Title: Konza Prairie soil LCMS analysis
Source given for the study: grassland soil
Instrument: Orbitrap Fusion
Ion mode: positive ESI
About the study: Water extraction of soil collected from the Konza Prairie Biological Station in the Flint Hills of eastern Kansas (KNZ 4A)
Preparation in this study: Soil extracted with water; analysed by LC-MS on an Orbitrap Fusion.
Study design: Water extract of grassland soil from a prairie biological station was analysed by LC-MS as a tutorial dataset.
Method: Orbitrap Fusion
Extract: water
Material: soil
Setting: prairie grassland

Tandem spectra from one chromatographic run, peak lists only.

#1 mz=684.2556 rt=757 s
90.945[5] | 127.094[30] | 144.858[72] | 163.069[100]

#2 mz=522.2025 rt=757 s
68.940[12] | 84.930[61] | 96.940[19] | 109.054[8] | 127.027[87] | 138.006[13] | 144.973[100] | 162.997[47] | 167.049[4] | 168.163[6] | 186.133[25] | 203.924[35] | 241.167[5] | 258.929[6] | 326.123[4] | 347.366[7] | 374.749[5] | 376.268[4] | 401.440[4] | 402.072[4] | 414.882[5] | 418.918[4]

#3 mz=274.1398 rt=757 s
69.937[65] | 73.903[17] | 83.990[5] | 125.041[5] | 153.029[10] | 169.088[5] | 171.068[17] | 172.965[100] | 198.990[12]

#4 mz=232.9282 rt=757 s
55.892[11] | 70.053[20] | 71.987[11] | 73.887[100] | 84.016[39] | 86.074[23] | 102.004[16] | 113.967[12] | 116.109[37] | 120.064[65] | 130.105[22] | 141.033[15] | 142.067[11] | 158.903[19] | 161.058[14] | 168.970[15] | 172.995[33] | 175.038[16] | 176.860[10] | 183.095[11] | 187.873[12] | 214.988[17]

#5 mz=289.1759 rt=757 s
83.975[9] | 127.956[100] | 143.018[13] | 170.118[8]

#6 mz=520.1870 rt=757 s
80.960[11] | 84.943[37] | 88.955[6] | 96.969[16] | 108.989[19] | 114.960[13] | 126.978[100] | 133.169[13] | 144.938[67] | 160.920[40] | 241.061[7] | 250.831[6] | 258.173[7] | 258.838[13] | 269.074[17] | 283.751[11] | 287.053[25] | 305.046[65] | 340.079[14] | 345.108[9] | 349.877[11] | 425.970[6]

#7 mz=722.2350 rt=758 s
69.947[3] | 83.910[6] | 126.016[48] | 137.987[100] | 144.015[14] | 163.005[5] | 167.974[51] | 181.032[4] | 186.012[31] | 199.186[4] | 203.997[57] | 314.956[6] | 339.871[4]

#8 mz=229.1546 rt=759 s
69.975[30] | 85.957[67] | 115.923[100]

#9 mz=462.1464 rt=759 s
72.965[9] | 90.893[12] | 144.936[5] | 149.002[19] | 166.858[9] | 223.113[7] | 225.044[13] | 324.996[7] | 341.011[49] | 342.995[6] | 358.933[100] | 360.114[4] | 429.102[5]

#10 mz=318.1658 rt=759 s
69.901[71] | 73.998[19] | 115.985[6] | 129.901[5] | 152.885[9] | 156.948[3] | 171.104[24] | 186.867[6] | 199.060[21] | 217.073[100] | 231.100[3] | 257.133[6] | 300.239[4]

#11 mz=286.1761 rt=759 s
69.931[100] | 126.968[71] | 127.961[4] | 141.051[11] | 154.903[13] | 169.120[4] | 215.052[35] | 229.135[20]

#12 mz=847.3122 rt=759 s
60.907[3] | 84.934[36] | 144.838[51] | 145.960[14] | 162.914[100] | 163.973[33] | 189.044[3] | 230.978[4] | 325.682[11]

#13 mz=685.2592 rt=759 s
85.000[22] | 90.926[6] | 96.894[3] | 122.977[5] | 126.954[37] | 127.907[4] | 144.868[70] | 145.923[20] | 162.941[100] | 163.920[34] | 291.074[4] | 325.103[7] | 347.199[4] | 402.862[5]

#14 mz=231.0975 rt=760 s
69.899[3] | 71.924[16] | 73.926[40] | 83.918[100] | 85.913[7] | 87.065[4] | 101.981[36] | 114.102[10] | 116.119[7] | 119.935[54] | 130.104[6] | 139.034[6] | 140.042[27] | 171.136[4] | 172.124[4] | 184.900[5] | 213.083[7]

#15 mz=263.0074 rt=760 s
55.896[9] | 69.949[8] | 84.013[7] | 84.917[7] | 115.046[16] | 117.014[6] | 125.069[26] | 129.965[5] | 132.897[31] | 140.882[48] | 150.848[31] | 158.826[64] | 168.935[7] | 170.985[21] | 172.842[6] | 176.868[14] | 181.130[31] | 186.834[6] | 190.837[6] | 199.022[73] | 216.861[100] | 234.785[23]

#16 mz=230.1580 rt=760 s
86.094[77] | 86.983[58] | 97.109[5] | 99.017[4] | 107.109[5] | 113.940[4] | 115.944[97] | 116.981[100] | 123.056[6] | 124.029[10] | 125.166[4] | 128.085[9] | 133.005[4] | 139.992[4] | 152.908[9] | 154.195[5] | 167.809[4] | 169.985[7] | 184.006[6] | 195.048[4] | 198.111[5] | 212.190[14]

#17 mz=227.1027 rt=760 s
68.992[10] | 69.960[66] | 80.948[8] | 82.957[11] | 83.953[100] | 92.920[13] | 96.944[8] | 102.889[6] | 107.062[8] | 110.967[6] | 116.031[91] | 122.161[8] | 123.046[15] | 129.072[7] | 138.943[16] | 149.062[22] | 154.953[6] | 177.014[25] | 181.110[26] | 182.995[9] | 195.079[25] | 212.988[13]

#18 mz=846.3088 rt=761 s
84.882[18] | 96.898[4] | 127.004[23] | 144.951[35] | 162.833[100] | 180.894[4]

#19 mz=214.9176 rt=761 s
69.909[20] | 71.950[42] | 74.074[31] | 80.923[17] | 84.020[50] | 84.929[33] | 95.074[28] | 100.985[14] | 110.011[23] | 116.022[62] | 120.089[17] | 127.129[14] | 128.107[17] | 133.058[31] | 150.981[26] | 152.925[17] | 156.069[100] | 156.972[16] | 169.068[23] | 180.052[14] | 180.909[16] | 182.960[88]

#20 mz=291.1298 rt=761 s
69.936[100] | 88.044[37] | 98.048[8] | 112.119[18] | 113.105[8] | 115.140[30] | 116.009[88] | 127.991[8] | 130.025[13] | 130.919[29] | 133.092[9] | 134.016[20] | 144.009[31] | 157.929[43] | 159.026[48] | 168.910[10] | 174.972[9] | 175.921[81] | 213.055[9] | 227.002[9] | 228.046[27] | 246.129[42]

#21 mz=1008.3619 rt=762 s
84.978[16] | 127.053[18] | 144.839[25] | 162.928[100]

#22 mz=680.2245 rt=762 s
96.956[4] | 124.954[5] | 125.976[4] | 127.028[5] | 143.970[12] | 144.948[10] | 160.945[7] | 162.073[100] | 178.923[9] | 204.176[7] | 256.910[5] | 286.920[6] | 287.970[5] | 304.987[5] | 306.046[3] | 324.147[15] | 415.846[4]

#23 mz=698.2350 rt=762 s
85.108[32] | 96.912[32] | 115.019[14] | 124.920[16] | 127.000[45] | 132.945[15] | 143.180[14] | 144.991[27] | 160.946[100] | 162.944[15] | 190.961[9] | 239.084[10] | 241.803[7] | 257.008[17] | 268.977[9] | 287.221[14] | 303.236[33] | 305.103[13] | 323.102[9] | 378.269[17] | 399.166[9] | 500.960[7]

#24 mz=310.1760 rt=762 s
69.878[40] | 97.907[15] | 115.997[18] | 125.933[16] | 130.086[17] | 137.990[25] | 144.009[5] | 167.104[4] | 204.924[3] | 213.090[100]

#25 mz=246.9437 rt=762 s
70.004[21] | 71.985[9] | 84.068[23] | 84.898[81] | 86.002[32] | 102.879[31] | 109.869[9] | 116.018[10] | 140.984[24] | 142.991[18] | 158.822[97] | 169.186[16] | 174.929[13] | 176.893[100] | 183.011[18] | 186.863[51] | 190.893[13] | 194.931[36] | 201.067[38] | 219.025[27] | 229.124[21] | 232.823[10]

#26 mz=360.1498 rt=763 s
60.940[20] | 69.946[10] | 72.896[24] | 90.946[100] | 95.973[6] | 98.915[5] | 105.037[5] | 115.063[8] | 126.967[29] | 131.047[10] | 144.818[81] | 149.112[9] | 162.878[57] | 170.933[10] | 180.926[9] | 187.003[5] | 198.012[5] | 204.937[5] | 209.927[5] | 270.142[9] | 295.874[7] | 325.134[9]

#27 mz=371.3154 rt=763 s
56.969[10] | 71.056[17] | 100.938[52] | 111.068[65] | 128.962[74] | 147.048[56] | 151.042[9] | 154.091[51] | 198.084[100] | 199.778[11] | 232.094[8] | 239.102[10] | 247.036[7] | 267.072[11] | 268.046[8] | 284.940[70] | 290.349[11] | 293.161[8] | 298.935[8] | 307.972[10] | 311.018[9] | 325.273[16]

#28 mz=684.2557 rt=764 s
84.990[31] | 109.107[5] | 126.992[24] | 144.895[53] | 162.966[100] | 354.956[5]

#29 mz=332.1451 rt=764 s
59.935[5] | 83.997[3] | 102.060[4] | 125.066[3] | 129.953[5] | 147.970[8] | 149.176[3] | 156.955[49] | 166.995[5] | 180.951[11] | 185.016[28] | 194.860[4] | 196.002[11] | 199.011[6] | 209.008[8] | 213.012[3] | 217.038[15] | 227.032[11] | 241.773[10] | 245.063[100] | 279.019[4] | 297.107[4]

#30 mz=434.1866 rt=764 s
60.982[10] | 72.990[7] | 74.879[16] | 84.933[52] | 90.930[63] | 92.980[58] | 96.853[39] | 102.917[5] | 115.003[4] | 126.947[46] | 144.833[100] | 162.914[63]

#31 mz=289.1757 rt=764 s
83.958[9] | 127.930[100] | 143.069[12] | 170.065[10]

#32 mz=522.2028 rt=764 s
85.007[46] | 90.962[35] | 96.939[23] | 114.902[5] | 126.931[50] | 144.865[100] | 162.871[78] | 185.881[5] | 246.895[4] | 375.336[6] | 390.811[3] | 400.798[8] | 419.087[6]

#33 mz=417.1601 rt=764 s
56.935[13] | 60.912[22] | 72.928[16] | 74.890[12] | 85.007[100] | 91.046[95] | 93.006[53] | 96.977[41] | 116.034[9] | 117.068[11] | 126.875[74] | 144.184[8] | 144.977[79] | 162.922[42] | 228.093[18] | 229.213[8] | 252.859[11] | 275.061[8] | 279.199[8] | 314.952[12] | 340.179[9] | 370.926[10]

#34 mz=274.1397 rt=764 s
69.940[71] | 73.880[17] | 84.064[6] | 98.946[3] | 152.884[8] | 168.994[5] | 171.039[13] | 172.977[100] | 192.106[4] | 196.051[3] | 199.083[7] | 228.120[3] | 256.027[7]

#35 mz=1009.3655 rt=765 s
84.878[25] | 126.875[7] | 127.978[5] | 144.923[28] | 146.010[12] | 161.999[5] | 163.021[100] | 164.059[11] | 292.997[5]

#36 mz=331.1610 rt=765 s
69.910[48] | 73.958[27] | 116.080[35] | 128.992[30] | 129.926[15] | 146.905[50] | 155.956[10] | 156.980[53] | 170.952[20] | 171.956[10] | 184.013[15] | 185.119[12] | 196.042[31] | 213.058[11] | 216.028[22] | 226.048[21] | 227.055[15] | 244.083[100] | 272.160[13] | 284.984[60] | 299.183[11] | 303.058[92]

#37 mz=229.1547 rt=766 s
69.928[30] | 85.992[65] | 116.020[100]

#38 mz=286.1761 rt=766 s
69.912[100] | 123.967[16] | 127.068[60] | 128.132[5] | 140.980[14] | 154.990[10] | 169.022[4] | 187.042[3] | 215.079[59] | 229.086[12]

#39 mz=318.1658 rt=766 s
69.892[69] | 73.878[14] | 85.940[4] | 116.096[3] | 126.995[5] | 130.014[5] | 153.031[8] | 157.018[6] | 170.989[28] | 187.059[4] | 199.076[17] | 217.020[100] | 257.102[6]

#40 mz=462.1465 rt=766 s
72.934[9] | 90.916[12] | 148.898[24] | 166.872[7] | 224.990[10] | 324.907[6] | 340.953[46] | 358.924[100] | 360.355[3] | 361.410[3]

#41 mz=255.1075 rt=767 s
54.939[6] | 68.957[19] | 72.988[5] | 74.041[12] | 75.055[14] | 81.081[12] | 85.025[5] | 92.960[6] | 106.991[6] | 130.091[9] | 158.878[33] | 163.108[7] | 169.066[5] | 176.957[71] | 179.919[5] | 194.833[100] | 199.061[5] | 200.944[9] | 202.766[5] | 209.044[9] | 223.089[8] | 224.910[37]

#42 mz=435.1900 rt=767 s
56.944[11] | 60.911[11] | 74.990[19] | 75.936[6] | 84.923[67] | 85.975[25] | 90.959[78] | 91.977[19] | 93.043[65] | 93.964[13] | 96.981[36] | 97.914[17] | 98.969[4] | 116.031[5] | 126.960[52] | 128.053[32] | 144.163[9] | 144.933[100] | 145.883[61] | 162.838[76] | 163.902[39] | 317.204[5]

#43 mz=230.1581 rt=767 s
70.977[21] | 81.042[5] | 82.012[10] | 84.026[3] | 85.985[66] | 87.035[66] | 115.916[100] | 117.003[95] | 123.995[6] | 127.998[37] | 137.919[5] | 142.136[4] | 149.130[3] | 153.960[3] | 165.930[10] | 169.943[9] | 182.927[3] | 184.042[10] | 198.087[4] | 212.039[9]

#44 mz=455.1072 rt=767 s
148.989[4] | 191.051[10] | 200.864[7] | 203.005[5] | 217.032[14] | 231.160[3] | 232.863[4] | 261.055[10] | 278.984[8] | 286.974[8] | 288.792[8] | 292.947[100] | 293.789[6] | 296.790[4] | 321.265[4] | 362.895[5]

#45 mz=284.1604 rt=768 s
69.919[100] | 96.940[4] | 116.099[19] | 137.099[3] | 140.988[81] | 141.959[3] | 169.218[6] | 181.000[12] | 189.090[6] | 213.029[67] | 220.990[5] | 227.148[4] | 267.264[4]

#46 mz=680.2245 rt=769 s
84.954[4] | 96.955[5] | 124.855[6] | 127.101[5] | 142.926[4] | 144.001[19] | 145.015[6] | 160.951[6] | 161.968[100] | 203.996[6] | 270.055[4] | 288.111[10] | 305.070[4] | 306.074[12] | 324.033[20]

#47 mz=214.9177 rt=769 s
56.928[3] | 69.917[8] | 71.961[14] | 81.978[3] | 83.011[6] | 83.952[49] | 84.938[4] | 109.975[10] | 114.087[5] | 115.998[8] | 119.027[3] | 120.033[5] | 138.014[6] | 150.901[3] | 155.119[4] | 156.006[100] | 182.963[12]

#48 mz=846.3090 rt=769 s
84.943[24] | 90.990[6] | 96.937[4] | 109.069[14] | 126.930[37] | 145.022[54] | 161.897[5] | 162.856[100] | 181.011[11]

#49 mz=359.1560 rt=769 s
69.962[100] | 83.974[9] | 127.108[28] | 129.963[19] | 132.956[25] | 141.047[16] | 147.095[29] | 154.955[36] | 166.903[9] | 180.987[26] | 184.938[34] | 194.990[12] | 196.010[15] | 198.107[9] | 212.961[21] | 227.168[11] | 242.908[9] | 243.965[38] | 288.054[40] | 307.229[9] | 313.008[8] | 324.157[13]

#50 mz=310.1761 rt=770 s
69.952[49] | 98.085[14] | 116.101[12] | 125.919[14] | 130.088[5] | 195.145[4] | 213.071[100] | 230.960[4]

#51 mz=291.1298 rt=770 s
59.888[16] | 87.930[23] | 110.931[10] | 112.992[18] | 115.048[22] | 115.989[100] | 127.989[47] | 129.975[18] | 131.003[17] | 133.060[31] | 133.966[14] | 141.169[11] | 143.988[11] | 157.966[55] | 158.995[30] | 176.067[31] | 194.881[14] | 201.253[12] | 215.056[11] | 217.000[11] | 228.006[18] | 245.982[42]

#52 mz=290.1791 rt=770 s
60.942[8] | 71.969[8] | 83.985[10] | 86.052[5] | 127.949[100] | 129.061[71] | 143.084[9] | 144.963[5] | 159.912[10] | 165.853[11] | 167.977[8] | 169.049[10] | 170.088[7] | 171.101[10] | 172.132[6] | 173.105[8] | 183.946[16] | 185.922[10] | 188.088[5] | 197.895[8] | 212.049[7] | 214.009[7]

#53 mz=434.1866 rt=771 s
60.893[12] | 74.922[22] | 85.000[61] | 90.944[68] | 92.930[62] | 97.061[37] | 102.990[4] | 115.003[6] | 117.073[3] | 126.935[52] | 144.899[100] | 162.880[69]

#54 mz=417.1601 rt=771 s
72.916[13] | 74.946[24] | 83.969[10] | 84.898[49] | 90.923[100] | 92.970[48] | 96.979[27] | 126.938[37] | 141.030[11] | 144.854[89] | 162.795[37] | 182.786[9] | 227.997[9] | 244.065[7] | 244.996[8] | 253.125[9] | 288.276[7] | 308.941[11] | 315.251[41] | 335.156[7] | 357.164[37] | 375.214[19]

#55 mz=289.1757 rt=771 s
83.993[7] | 127.980[100] | 143.047[11] | 170.072[7]

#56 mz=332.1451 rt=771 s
59.936[5] | 69.885[92] | 83.948[7] | 102.003[7] | 115.984[5] | 129.887[6] | 148.107[5] | 148.922[7] | 156.920[59] | 167.054[6] | 171.112[9] | 181.033[15] | 184.984[29] | 203.042[9] | 209.017[14] | 217.033[12] | 225.006[5] | 227.131[7] | 231.058[12] | 244.992[100] | 255.068[4] | 303.814[4]

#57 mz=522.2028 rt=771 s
90.912[41] | 108.902[5] | 126.973[78] | 143.865[6] | 144.919[100] | 162.941[74] | 165.039[5] | 180.900[5] | 229.017[6] | 236.951[5] | 238.851[3] | 259.064[4] | 289.702[4] | 335.091[4] | 341.173[5] | 369.933[4] | 401.037[12] | 407.265[4] | 418.998[10] | 504.171[5]

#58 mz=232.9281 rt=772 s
73.934[100] | 78.049[16] | 81.010[15] | 84.021[18] | 115.948[20] | 119.152[19] | 123.021[35] | 125.885[23] | 126.938[28] | 130.960[16] | 132.066[23] | 144.002[27] | 145.017[23] | 155.158[26] | 158.903[65] | 162.883[29] | 172.876[39] | 176.975[23] | 186.930[26] | 188.933[15] | 204.761[23] | 214.955[34]

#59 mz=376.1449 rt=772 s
84.993[7] | 115.004[26] | 124.928[10] | 132.889[100] | 178.969[30]

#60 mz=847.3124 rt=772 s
60.908[5] | 80.898[6] | 84.995[29] | 86.093[5] | 109.026[23] | 127.073[48] | 128.019[15] | 144.891[72] | 145.966[14] | 159.975[8] | 163.034[100] | 163.975[28] | 181.062[29] | 225.037[6] | 246.874[5] | 309.905[6] | 325.061[4] | 399.140[4]
